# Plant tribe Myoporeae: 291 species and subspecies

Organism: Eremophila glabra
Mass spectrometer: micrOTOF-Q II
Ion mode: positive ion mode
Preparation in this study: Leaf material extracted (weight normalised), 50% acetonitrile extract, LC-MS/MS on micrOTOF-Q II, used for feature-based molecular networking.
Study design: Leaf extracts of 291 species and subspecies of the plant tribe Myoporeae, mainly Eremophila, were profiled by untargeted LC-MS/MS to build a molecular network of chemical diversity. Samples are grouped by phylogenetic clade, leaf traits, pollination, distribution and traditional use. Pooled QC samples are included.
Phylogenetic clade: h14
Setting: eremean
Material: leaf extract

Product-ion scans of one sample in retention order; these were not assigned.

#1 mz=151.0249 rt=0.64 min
peak 66.0191 284
peak 67.0219 58
peak 68.9819 999
peak 69.9817 166
peak 70.9773 116
peak 82.0152 127
peak 86.9937 219
peak 88.9876 35
peak 96.9892 66
peak 100.0221 62
peak 110.0081 448
peak 111.0106 87
peak 128.0182 316
peak 130.0120 42
peak 146.0311 37

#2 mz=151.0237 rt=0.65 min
peak 66.0198 334
peak 67.0191 46
peak 68.0141 29
peak 68.9821 999
peak 69.9818 181
peak 70.9787 159
peak 71.9264 25
peak 82.0131 330
peak 83.0171 41
peak 84.0089 72
peak 86.9934 223
peak 87.9920 52
peak 88.9915 27
peak 96.9887 132
peak 97.9899 28
peak 98.9854 36
peak 105.0060 34
peak 110.0084 533
peak 111.0100 86
peak 112.0067 58
peak 123.0105 23
peak 128.0197 296
peak 129.0177 61
peak 130.0082 27
peak 141.0788 28

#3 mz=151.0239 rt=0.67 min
peak 66.0185 281
peak 67.0180 42
peak 68.0189 27
peak 68.9818 999
peak 69.9841 76
peak 70.9790 88
peak 82.0133 261
peak 83.0141 30
peak 84.0102 42
peak 86.9924 291
peak 87.9934 60
peak 88.9886 26
peak 96.9897 132
peak 97.9898 28
peak 110.0103 449
peak 111.0107 88
peak 112.0069 37
peak 128.0191 195
peak 129.0202 48
peak 130.0176 28
peak 146.0267 25

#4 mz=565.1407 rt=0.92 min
peak 165.0556 341
peak 183.0636 337
peak 187.0220 213
peak 325.0700 151
peak 337.0768 229
peak 349.0806 149
peak 379.0843 330
peak 385.1126 151
peak 391.0796 264
peak 391.1485 105
peak 397.0908 214
peak 398.0843 108
peak 409.0931 617
peak 410.0933 185
peak 410.1620 104
peak 415.0963 201
peak 427.1031 999
peak 427.1700 221
peak 428.1105 210
peak 439.1053 168
peak 445.1094 350
peak 451.1101 104
peak 457.1089 314
peak 469.1242 311
peak 470.1108 164
peak 475.1245 174
peak 481.1195 187
peak 481.2080 117
peak 493.1240 223
peak 499.1249 360
peak 511.1235 490
peak 512.1343 287
peak 529.1363 579
peak 530.1339 203
peak 547.1446 447
peak 565.1481 265

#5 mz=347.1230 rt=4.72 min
peak 69.0694 999
peak 70.0730 66
peak 71.0120 60
peak 73.0288 202
peak 85.0283 198
peak 86.0302 56
peak 89.0216 57
peak 97.0636 355
peak 99.0080 57
peak 99.0424 71
peak 101.0236 83
peak 113.0252 373
peak 115.0763 62
peak 131.0387 55
peak 141.0171 100
peak 159.0292 74
peak 171.1017 322

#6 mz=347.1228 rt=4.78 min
peak 69.0332 79
peak 69.0696 999
peak 71.0136 171
peak 73.0284 157
peak 73.0703 105
peak 85.0290 333
peak 94.0774 45
peak 97.0290 127
peak 97.0647 407
peak 99.0055 66
peak 101.0217 240
peak 103.0409 89
peak 113.0242 337
peak 115.0758 71
peak 131.0351 108
peak 137.0630 47
peak 141.0158 365
peak 141.0957 44
peak 151.0697 43
peak 153.0848 59
peak 155.0334 43
peak 159.0332 130
peak 169.0416 42
peak 171.1013 349
peak 199.0970 40
peak 216.1996 56

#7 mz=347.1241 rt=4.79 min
peak 57.0341 66
peak 69.0340 55
peak 69.0701 999
peak 71.0149 75
peak 73.0287 460
peak 74.0290 49
peak 85.0269 446
peak 85.0620 59
peak 95.0153 58
peak 97.0292 119
peak 97.0661 424
peak 99.0120 77
peak 99.0402 53
peak 101.0217 94
peak 103.0422 131
peak 113.0249 338
peak 114.0344 37
peak 115.0431 46
peak 117.0320 42
peak 117.0534 46
peak 127.0741 44
peak 131.0335 99
peak 141.0172 281
peak 145.0487 49
peak 159.0320 60
peak 169.0622 37
peak 171.1016 233
peak 215.0495 38
peak 233.0572 40
peak 347.1247 56

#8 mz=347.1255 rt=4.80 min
peak 69.0694 999
peak 70.0705 50
peak 71.0101 172
peak 73.0285 312
peak 73.0630 43
peak 75.0442 46
peak 83.0455 44
peak 85.0278 501
peak 95.0134 100
peak 97.0269 86
peak 97.0643 419
peak 99.0078 74
peak 99.0495 40
peak 101.0214 62
peak 103.0389 147
peak 113.0232 505
peak 115.0752 55
peak 123.0067 57
peak 131.0329 130
peak 141.0179 204
peak 145.0464 38
peak 159.0286 104
peak 169.0588 36
peak 170.0630 37
peak 171.0679 36
peak 171.1017 322
peak 172.1009 49
peak 215.0724 51
peak 282.1341 38

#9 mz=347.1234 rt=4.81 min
peak 69.0699 999
peak 70.0723 76
peak 71.0134 171
peak 71.0465 45
peak 73.0277 232
peak 73.0649 109
peak 74.0310 49
peak 85.0299 301
peak 85.0639 62
peak 97.0305 84
peak 97.0635 212
peak 101.0230 187
peak 103.0416 67
peak 113.0254 455
peak 115.0737 77
peak 117.0152 43
peak 131.0349 93
peak 138.0564 41
peak 141.0175 215
peak 145.0535 81
peak 159.0337 68
peak 159.0958 45
peak 171.1044 232
peak 199.1007 62
peak 214.1032 43
peak 241.1295 48

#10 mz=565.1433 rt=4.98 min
peak 307.0495 159
peak 325.0681 173
peak 355.0807 152
peak 379.0780 512
peak 391.0756 196
peak 392.0815 131
peak 397.0900 361
peak 409.0938 979
peak 410.1076 101
peak 415.1069 100
peak 421.0953 110
peak 427.1052 999
peak 428.1260 279
peak 439.1041 256
peak 445.1177 411
peak 446.1012 130
peak 451.1071 276
peak 457.1241 395
peak 469.1145 355
peak 470.1150 112
peak 475.1182 144
peak 481.1041 440
peak 482.1170 162
peak 493.1140 319
peak 494.1099 162
peak 499.1204 558
peak 500.1324 176
peak 511.1220 785
peak 512.1321 242
peak 513.1310 113
peak 529.1315 753
peak 530.1282 351
peak 531.1376 124
peak 547.1490 459
peak 547.2162 284
peak 548.1410 189

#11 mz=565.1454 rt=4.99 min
peak 325.0659 225
peak 337.0550 134
peak 355.0787 151
peak 379.0793 402
peak 380.0878 118
peak 391.0848 237
peak 397.0970 291
peak 398.0852 197
peak 409.0896 837
peak 410.1041 108
peak 415.1075 111
peak 421.0923 131
peak 427.1025 772
peak 427.1693 203
peak 428.1158 145
peak 433.1205 154
peak 439.1039 299
peak 440.1085 101
peak 445.1101 403
peak 451.1040 232
peak 457.1108 347
peak 458.1180 121
peak 469.1133 225
peak 470.1198 184
peak 481.1098 281
peak 482.1176 124
peak 493.1131 260
peak 499.1184 382
peak 500.1214 123
peak 511.1206 999
peak 512.1213 222
peak 529.1317 660
peak 530.1403 303
peak 547.1406 508
peak 548.1551 178
peak 565.1494 184

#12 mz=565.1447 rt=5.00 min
peak 325.0637 123
peak 337.0693 96
peak 355.0800 100
peak 379.0774 324
peak 380.0800 80
peak 391.0815 226
peak 397.0881 283
peak 397.1609 85
peak 398.0975 96
peak 403.0768 79
peak 409.0934 779
peak 410.1013 161
peak 415.1012 122
peak 421.0856 166
peak 427.1020 999
peak 428.1175 175
peak 439.1061 197
peak 445.1121 428
peak 446.1171 123
peak 451.0984 180
peak 457.1143 324
peak 458.1131 130
peak 463.1040 91
peak 469.1135 193
peak 475.1154 172
peak 481.1168 456
peak 493.1139 340
peak 499.1266 411
peak 500.1343 115
peak 511.1342 613
peak 512.1310 226
peak 529.1343 808
peak 530.1386 265
peak 531.1392 82
peak 547.1404 641
peak 548.1428 169

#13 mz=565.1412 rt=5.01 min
peak 325.0744 240
peak 337.0721 171
peak 355.0817 231
peak 379.0786 330
peak 391.0787 297
peak 397.0971 394
peak 409.0934 983
peak 410.0964 351
peak 415.1150 222
peak 416.1020 131
peak 421.0865 171
peak 427.1030 999
peak 428.1068 362
peak 433.0955 224
peak 439.1013 350
peak 445.1158 703
peak 446.1118 168
peak 451.1022 241
peak 452.1064 163
peak 457.1119 358
peak 469.1078 328
peak 469.1666 208
peak 475.1135 257
peak 481.1140 427
peak 482.1130 157
peak 493.1165 280
peak 494.1159 170
peak 499.1198 463
peak 500.1286 160
peak 511.1246 945
peak 512.1198 214
peak 529.1389 967
peak 530.1425 302
peak 547.1458 633
peak 548.1498 311
peak 565.1490 208

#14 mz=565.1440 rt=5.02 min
peak 307.0672 170
peak 325.0717 250
peak 326.0674 147
peak 337.0681 200
peak 355.0775 177
peak 379.0782 406
peak 380.0916 118
peak 391.0839 272
peak 397.0892 273
peak 409.0977 908
peak 410.0931 251
peak 410.1582 157
peak 415.1141 171
peak 421.0980 137
peak 427.1012 999
peak 428.1051 292
peak 445.1139 430
peak 451.1030 167
peak 457.1107 374
peak 469.1148 489
peak 470.1152 120
peak 475.1280 147
peak 481.1107 604
peak 482.1141 144
peak 493.1149 322
peak 494.1311 120
peak 499.1276 420
peak 500.1270 205
peak 511.1247 848
peak 512.1216 256
peak 513.1250 109
peak 529.1343 867
peak 530.1339 224
peak 547.1456 513
peak 548.1453 187
peak 565.1465 151

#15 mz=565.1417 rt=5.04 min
peak 325.0680 133
peak 337.0809 98
peak 355.0814 146
peak 361.0714 114
peak 379.0841 452
peak 391.0824 163
peak 397.0920 176
peak 409.0937 779
peak 410.0920 199
peak 415.0975 160
peak 421.0868 119
peak 427.1064 999
peak 428.1088 247
peak 429.1150 108
peak 433.0779 95
peak 439.1048 140
peak 445.1130 432
peak 446.1090 161
peak 451.0968 197
peak 457.1179 213
peak 458.1138 192
peak 469.1134 245
peak 470.1104 128
peak 475.1207 204
peak 481.1147 377
peak 493.1098 274
peak 494.1125 87
peak 499.1264 338
peak 500.1178 122
peak 511.1186 734
peak 512.1350 247
peak 513.1232 110
peak 529.1397 671
peak 530.1345 339
peak 547.1458 478
peak 548.1436 135

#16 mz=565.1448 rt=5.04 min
peak 325.0766 197
peak 337.0688 197
peak 349.0747 85
peak 355.0935 113
peak 361.0606 129
peak 379.0809 396
peak 391.0871 231
peak 392.0802 79
peak 397.0944 258
peak 409.0934 830
peak 410.0957 271
peak 415.1002 157
peak 421.0973 91
peak 427.1044 999
peak 428.1162 211
peak 433.1004 113
peak 439.1048 111
peak 445.1108 313
peak 446.1036 92
peak 451.0972 83
peak 457.1138 279
peak 463.1028 106
peak 469.1027 246
peak 470.1245 155
peak 475.1111 333
peak 481.1153 355
peak 482.1182 128
peak 493.1114 277
peak 499.1169 422
peak 500.1228 112
peak 511.1233 809
peak 512.1282 237
peak 529.1352 817
peak 530.1518 195
peak 547.1442 490
peak 548.1411 156

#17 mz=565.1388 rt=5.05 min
peak 325.0705 140
peak 337.0778 85
peak 355.0819 159
peak 379.0845 349
peak 380.0705 70
peak 391.0781 186
peak 397.0910 152
peak 409.0920 636
peak 410.0928 169
peak 415.1032 95
peak 421.0964 74
peak 427.1019 999
peak 428.1043 250
peak 433.0971 97
peak 439.1090 134
peak 445.1148 215
peak 446.1262 89
peak 451.1082 83
peak 457.1117 260
peak 458.1081 97
peak 463.1142 81
peak 469.1182 180
peak 475.1187 154
peak 476.1159 86
peak 481.1136 314
peak 482.1195 81
peak 493.1189 151
peak 494.1224 96
peak 499.1212 330
peak 500.1326 106
peak 511.1262 661
peak 512.1360 125
peak 529.1345 625
peak 530.1390 213
peak 547.1413 298
peak 548.1463 162

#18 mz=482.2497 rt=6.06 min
peak 93.0701 55
peak 115.0378 58
peak 133.0463 175
peak 133.0735 61
peak 135.1138 74
peak 153.1277 999
peak 154.1281 102
peak 163.0423 87
peak 165.0494 51
peak 189.1733 46
peak 248.2039 46
peak 317.0608 56
peak 318.0779 46
peak 319.0657 40

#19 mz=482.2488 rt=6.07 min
peak 69.0369 59
peak 71.0502 84
peak 93.0705 77
peak 97.0269 207
peak 97.0715 52
peak 115.0433 115
peak 127.0434 50
peak 133.0495 356
peak 134.0552 67
peak 135.1161 157
peak 153.1273 999
peak 154.1310 203
peak 162.0758 68
peak 163.0414 84
peak 164.0411 84
peak 319.0843 85
peak 326.1047 57

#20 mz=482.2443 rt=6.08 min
peak 73.0317 55
peak 81.0990 58
peak 85.0293 67
peak 97.0297 61
peak 109.0947 43
peak 115.0397 201
peak 116.0504 46
peak 133.0495 359
peak 135.1174 95
peak 136.1169 46
peak 137.0628 65
peak 145.0476 105
peak 153.1279 999
peak 154.1321 162
peak 163.0359 80
peak 163.0643 86
peak 164.0415 118
peak 252.0851 56
peak 277.1246 41
peak 318.0713 155
peak 319.0621 50
peak 325.1056 41
peak 326.1598 57

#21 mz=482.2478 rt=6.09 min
peak 71.0536 38
peak 81.0709 68
peak 85.0269 75
peak 87.0436 53
peak 97.0335 50
peak 115.0379 152
peak 133.0488 281
peak 135.1187 145
peak 147.0860 42
peak 153.1269 999
peak 154.1320 111
peak 259.0909 39

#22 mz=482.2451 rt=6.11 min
peak 71.0482 51
peak 85.0367 39
peak 93.0699 41
peak 97.0278 89
peak 109.0978 36
peak 115.0391 138
peak 133.0478 175
peak 145.0470 48
peak 153.1273 999
peak 154.1308 185
peak 163.0433 36
peak 164.0379 36
peak 171.1379 39
peak 173.1437 42
peak 266.0646 37
peak 295.1852 39
peak 318.0700 55
peak 321.1440 39

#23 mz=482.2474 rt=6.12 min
peak 71.0554 42
peak 73.0341 48
peak 81.0676 113
peak 85.0263 83
peak 97.0324 45
peak 98.0272 43
peak 107.0813 68
peak 115.0377 87
peak 133.0485 287
peak 134.0503 72
peak 135.1234 50
peak 136.1130 45
peak 145.0508 54
peak 153.1280 999
peak 154.1290 130
peak 164.0497 81
peak 278.1070 42
peak 318.0615 55
peak 319.0231 44
peak 329.1768 46

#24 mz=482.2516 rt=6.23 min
peak 71.0503 45
peak 81.0713 67
peak 85.0259 65
peak 97.0282 46
peak 109.1141 45
peak 115.0469 85
peak 133.0556 113
peak 135.1165 197
peak 145.0536 56
peak 153.1276 999
peak 154.1327 80
peak 163.0367 74
peak 172.1502 60
peak 318.0728 70

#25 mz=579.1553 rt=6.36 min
peak 71.0479 67
peak 85.0295 92
peak 129.0504 81
peak 177.0557 48
peak 271.0615 999
peak 271.2179 56
peak 272.0622 132
peak 320.0442 44
peak 433.1099 448
peak 434.1119 99

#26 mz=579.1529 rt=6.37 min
peak 71.0466 37
peak 85.0303 37
peak 129.0523 57
peak 218.8933 42
peak 271.0595 999
peak 272.0650 117
peak 272.1295 39
peak 433.1151 324
peak 434.1143 104
peak 459.1065 46

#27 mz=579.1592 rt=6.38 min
peak 85.0259 73
peak 129.0512 83
peak 271.0595 999
peak 272.0701 115
peak 396.8684 61
peak 433.1057 519
peak 433.1702 204
peak 434.1135 120
peak 435.1148 76
peak 436.1124 55

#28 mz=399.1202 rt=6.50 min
peak 103.0542 40
peak 131.0503 999
peak 132.0553 127
peak 141.0172 184
peak 223.0954 48
peak 223.1368 39

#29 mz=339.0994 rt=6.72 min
peak 57.0365 54
peak 82.0419 47
peak 117.0313 87
peak 145.0274 265
peak 146.0331 59
peak 149.0528 63
peak 177.0556 999
peak 177.1273 61
peak 178.0596 119
peak 231.1058 55

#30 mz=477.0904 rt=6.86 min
peak 163.0351 102
peak 173.1574 35
peak 177.0642 30
peak 301.0713 999
peak 302.0713 150
peak 303.0671 32
peak 325.0833 34

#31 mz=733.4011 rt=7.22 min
peak 331.1900 999
peak 332.1917 243
peak 349.2012 418
peak 350.2122 138
peak 350.2687 49
peak 367.2213 52

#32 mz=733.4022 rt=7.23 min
peak 95.1057 33
peak 313.1790 41
peak 331.1911 999
peak 332.1967 153
peak 333.2071 36
peak 349.2032 539
peak 350.2148 90
peak 351.2110 33
peak 367.2173 36
peak 447.2416 25

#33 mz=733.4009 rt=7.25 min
peak 241.1766 20
peak 275.1396 27
peak 313.1793 30
peak 331.1898 999
peak 332.1962 240
peak 333.2016 23
peak 349.2012 642
peak 350.2096 152
peak 367.2014 20

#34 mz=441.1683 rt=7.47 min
peak 85.0305 79
peak 97.0293 80
peak 109.0277 76
peak 131.0490 999
peak 132.0538 102
peak 149.0603 209
peak 205.1136 52
peak 275.0959 96
peak 293.0960 97
peak 329.1781 65
peak 330.1846 56

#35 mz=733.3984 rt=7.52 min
peak 313.1887 110
peak 331.1899 999
peak 332.1881 249
peak 333.2009 61
peak 349.2025 512
peak 350.2060 69
peak 450.3902 37

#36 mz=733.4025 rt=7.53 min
peak 313.1801 74
peak 313.2327 39
peak 331.1910 999
peak 332.1980 214
peak 349.1983 436
peak 350.1994 126

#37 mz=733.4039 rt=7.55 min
peak 245.1080 32
peak 291.2086 33
peak 313.1777 95
peak 331.1902 999
peak 331.3090 37
peak 332.1949 306
peak 349.2032 519
peak 350.2039 122

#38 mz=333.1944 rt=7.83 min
peak 131.0857 43
peak 181.1005 83
peak 187.0704 56
peak 209.0953 53
peak 211.0753 75
peak 211.1157 107
peak 213.0895 139
peak 214.0934 57
peak 217.1365 45
peak 223.1222 41
peak 227.1050 341
peak 228.1171 85
peak 229.1227 999
peak 230.1251 141
peak 232.1163 52
peak 241.1391 71
peak 245.1180 349
peak 246.1263 81
peak 259.2166 46
peak 279.1734 65
peak 297.1806 264
peak 298.1964 47
peak 315.1976 173
peak 316.2015 148

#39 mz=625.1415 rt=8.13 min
peak 163.0361 74
peak 177.0524 423
peak 287.0539 999
peak 288.0582 127
peak 321.1002 54
peak 339.1070 74

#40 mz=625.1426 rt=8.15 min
peak 177.0584 401
peak 178.0559 77
peak 208.0947 63
peak 287.0591 999
peak 288.0591 163
peak 301.1123 53
peak 319.1743 57
peak 339.1144 115
peak 582.1282 50
